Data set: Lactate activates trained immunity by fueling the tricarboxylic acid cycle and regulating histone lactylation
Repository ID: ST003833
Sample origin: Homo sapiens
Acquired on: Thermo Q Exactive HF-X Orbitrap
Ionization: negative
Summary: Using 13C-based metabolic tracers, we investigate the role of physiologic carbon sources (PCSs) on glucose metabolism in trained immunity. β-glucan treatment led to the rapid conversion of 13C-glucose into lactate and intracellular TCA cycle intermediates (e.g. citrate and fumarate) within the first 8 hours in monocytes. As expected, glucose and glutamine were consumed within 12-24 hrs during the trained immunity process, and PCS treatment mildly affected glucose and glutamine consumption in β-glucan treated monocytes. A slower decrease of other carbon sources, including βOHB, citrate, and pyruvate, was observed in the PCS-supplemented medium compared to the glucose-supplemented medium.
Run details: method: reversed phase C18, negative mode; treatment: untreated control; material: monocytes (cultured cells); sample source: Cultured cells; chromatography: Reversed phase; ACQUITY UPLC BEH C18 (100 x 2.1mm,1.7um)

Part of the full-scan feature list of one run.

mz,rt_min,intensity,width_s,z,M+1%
400.2503,9.45,9.4e3,3,-,-
613.3051,9.45,8.5e3,4,-,-
416.2500,9.45,7.3e3,15,-,-
479.2851,9.45,4.5e3,4,-,-
585.4579,9.45,4.0e3,7,-,-
571.4788,9.46,1.4e4,4,1,38
459.2905,9.46,8.5e3,5,-,-
460.1963,9.46,6.0e3,28,-,-
458.2591,9.46,4.9e3,22,-,-
408.2688,9.46,3.5e3,8,-,-
438.2800,9.46,3.1e3,24,-,-
501.1529,9.46,3.1e3,8,-,-
427.2860,9.46,1.8e3,6,-,-
461.1601,9.48,1.7e4,5,1,26
529.1467,9.48,8.5e3,6,-,-
447.0647,9.48,6.6e3,16,-,-
485.2615,9.48,4.3e3,19,-,-
491.2139,9.48,3.0e3,24,-,-
443.2595,9.48,2.8e3,11,-,-
429.2798,9.49,1.6e4,5,-,-
631.5381,9.49,1.6e4,10,-,-
555.2942,9.49,1.5e4,8,-,-
469.3328,9.49,1.4e4,4,-,-
473.2538,9.49,8.1e3,19,-,-
416.3024,9.49,7.3e3,3,-,-
643.5374,9.49,6.6e3,9,-,-
411.2697,9.49,6.1e3,7,-,-
587.5096,9.49,4.9e3,25,-,-
497.2436,9.49,3.3e3,27,-,-
441.2801,9.49,2.3e3,7,-,-
454.2255,9.51,1.6e4,4,1,41
593.2535,9.51,9.8e3,7,-,-
404.2481,9.51,8.3e3,7,-,-
415.2703,9.51,7.5e3,9,-,-
391.2691,9.51,6.7e3,6,-,-
394.2640,9.51,4.9e3,5,-,-
391.2355,9.51,4.2e3,18,-,-
457.2752,9.51,3.9e3,15,-,-
403.3070,9.51,3.9e3,29,-,-
470.2135,9.51,3.4e3,12,-,-
461.2425,9.51,2.3e3,5,-,-
439.1656,9.52,1.4e4,7,-,-
619.5714,9.52,1.3e4,5,-,-
638.3128,9.52,1.1e4,8,-,-
448.2744,9.52,9.3e3,5,-,-
400.2170,9.52,6.4e3,4,-,-
411.2247,9.52,3.2e3,6,-,-
460.3288,9.54,1.9e4,7,-,-
484.2558,9.54,1.4e4,5,-,-
624.2955,9.54,6.4e3,5,-,-
521.2280,9.54,6.0e3,9,-,-
450.1678,9.54,4.6e3,6,-,-
566.2527,9.57,1.8e4,4,-,-
630.3058,9.57,1.7e4,6,-,-
421.2366,9.57,1.5e4,5,1,16
471.2290,9.57,1.4e4,11,-,-
619.3468,9.57,1.3e4,12,-,-
542.2505,9.57,1.2e4,6,-,-
443.2955,9.57,1.1e4,5,-,-
582.3075,9.57,1.0e4,21,-,-
443.2430,9.57,9.0e3,14,-,-
606.2845,9.57,6.4e3,8,-,-
518.2014,9.57,5.9e3,9,-,-
537.2145,9.57,5.4e3,14,-,-
481.3319,9.57,5.2e3,17,-,-
473.2839,9.57,4.7e3,13,-,-
633.3059,9.57,4.7e3,8,-,-
607.4421,9.57,4.6e3,18,-,-
475.2499,9.57,4.6e3,13,-,-
516.2193,9.57,4.3e3,18,-,-
408.2432,9.57,4.3e3,7,-,-
533.2280,9.57,3.9e3,11,-,-
504.1343,9.57,3.9e3,7,-,-
449.2937,9.57,3.8e3,14,-,-
559.3102,9.57,3.6e3,14,-,-
484.2302,9.57,3.5e3,14,-,-
510.4421,9.57,3.4e3,7,-,-
527.2715,9.57,3.2e3,19,-,-
539.2117,9.57,2.5e3,14,-,-
407.2841,9.60,1.6e4,10,-,-
478.2020,9.60,1.2e4,11,-,-
529.2327,9.60,1.1e4,22,-,-
513.2601,9.60,1.0e4,27,-,-
618.2846,9.60,7.1e3,9,-,-
435.2792,9.60,6.8e3,19,-,-
419.2843,9.60,6.0e3,15,-,-
449.2162,9.60,5.1e3,14,-,-
579.2024,9.60,4.7e3,12,-,-
583.3537,9.60,4.3e3,10,-,-
407.3015,9.60,2.8e3,17,-,-
606.3043,9.63,1.9e4,12,-,-
455.2696,9.63,5.2e3,15,-,-
479.2983,9.68,1.2e4,11,-,-
646.3382,9.68,1.1e4,5,-,-
616.3289,9.71,1.4e4,13,-,-
556.3040,9.77,1.9e4,15,-,-
566.3110,9.79,1.7e4,15,-,-
402.2328,9.79,7.8e3,12,-,-
628.3273,9.85,1.8e4,5,-,-
523.2383,9.85,1.7e4,7,-,-
471.2720,9.85,1.3e4,9,-,-
420.2844,9.85,1.1e4,5,-,-
477.2333,9.88,1.2e4,7,-,-
478.2013,9.88,1.1e4,7,-,-
582.3225,9.88,1.0e4,7,-,-
467.1697,9.88,1.0e4,7,-,-
646.3383,9.88,7.8e3,21,-,-
590.3126,9.91,1.9e4,7,-,-
462.2579,9.91,1.1e4,12,-,-
622.3536,9.94,1.4e4,12,-,-
395.2376,9.97,1.1e4,16,-,-
412.2460,9.97,8.7e3,21,-,-
531.3055,10.00,1.4e4,9,-,-
583.3551,10.06,1.9e4,28,-,-
628.5263,10.06,1.9e4,14,-,-
606.8834,10.06,1.9e4,14,-,-
617.5028,10.06,1.7e4,12,-,-
413.2478,10.06,1.5e4,10,-,-
441.2358,10.06,1.5e4,8,-,-
443.3028,10.06,1.5e4,16,-,-
440.2856,10.06,1.1e4,11,-,-
598.3174,10.06,1.0e4,12,-,-
395.2305,10.06,9.5e3,14,-,-
457.2768,10.06,8.9e3,28,-,-
465.2542,10.06,6.9e3,30,-,-
403.3070,10.06,6.3e3,32,-,-
430.2643,10.06,5.9e3,12,-,-
435.2967,10.08,1.6e4,10,-,-
394.2973,10.08,1.5e4,16,-,-
420.3237,10.08,1.5e4,7,-,-
449.2916,10.08,1.1e4,13,-,-
472.1964,10.08,9.2e3,7,-,-
451.3102,10.08,8.1e3,14,-,-
445.3335,10.08,6.8e3,11,-,-
457.3180,10.11,1.3e4,11,-,-
477.3443,10.11,1.1e4,5,-,-
486.2569,10.14,1.9e4,24,1,21
477.2994,10.14,1.2e4,11,-,-
447.2971,10.14,9.5e3,9,-,-
638.3486,10.14,6.4e3,18,-,-
401.2474,10.17,1.7e4,7,-,-
460.3111,10.17,8.4e3,16,-,-
391.2357,10.20,1.6e4,14,-,-
438.2714,10.20,8.0e3,7,-,-
537.2538,10.20,4.5e3,9,-,-
515.2175,10.24,1.6e4,68,-,-
443.2432,10.24,1.5e4,20,-,-
637.4955,10.24,1.4e4,7,-,-
562.3539,10.24,1.3e4,7,-,-
391.9078,10.24,7.2e3,40,-,-
477.1587,10.24,6.1e3,18,-,-
445.2402,10.24,6.1e3,18,-,-
397.1091,10.24,5.6e3,16,-,-
517.2623,10.24,3.7e3,16,-,-
513.2606,10.27,1.9e4,9,-,-
497.2434,10.27,1.8e4,23,-,-
644.3974,10.27,1.6e4,7,1,65
527.2896,10.27,1.6e4,9,-,-
473.3106,10.27,1.5e4,7,-,-
477.2328,10.27,1.5e4,14,-,-
570.3236,10.27,1.5e4,7,-,-
523.3321,10.27,1.5e4,28,-,-
627.5032,10.27,1.3e4,9,-,-
429.2679,10.27,1.3e4,9,-,-
391.3048,10.27,1.3e4,17,-,-
416.3214,10.27,1.2e4,9,-,-
618.8853,10.27,1.2e4,7,2,81
455.2329,10.27,9.8e3,15,-,-
543.2488,10.27,9.6e3,23,-,-
608.8622,10.27,9.4e3,14,-,-
515.3144,10.27,8.5e3,11,-,-
545.2201,10.27,7.0e3,14,-,-
447.3493,10.27,6.6e3,14,-,-
475.3466,10.27,5.2e3,12,-,-
505.3393,10.27,4.7e3,16,-,-
561.3414,10.27,4.5e3,13,-,-
561.3066,10.27,4.5e3,14,-,-
626.3715,10.30,1.7e4,5,-,-
397.3333,10.30,1.3e4,10,-,-
501.2240,10.30,1.3e4,37,-,-
559.3103,10.30,1.1e4,17,-,-
435.2798,10.30,1.0e4,18,-,-
633.3642,10.30,8.2e3,14,-,-
441.2632,10.30,3.9e3,16,-,-
483.2733,10.37,1.6e4,9,-,-
425.2504,10.37,1.3e4,5,-,-
620.3757,10.37,1.2e4,7,-,-
391.2279,10.37,7.3e3,16,-,-
395.2399,10.37,6.1e3,6,-,-
394.2639,10.37,4.7e3,17,-,-
431.3035,10.37,3.4e3,14,-,-
534.3208,10.40,1.3e4,5,-,-
647.3789,10.40,1.2e4,5,-,-
465.2636,10.40,9.7e3,5,-,-
507.2740,10.40,5.5e3,9,-,-
637.4224,10.40,4.0e3,6,-,-
518.1989,10.41,1.5e4,7,-,-
560.3367,10.41,1.3e4,21,-,-
614.3859,10.41,1.2e4,5,-,-
635.4256,10.41,1.0e4,6,-,-
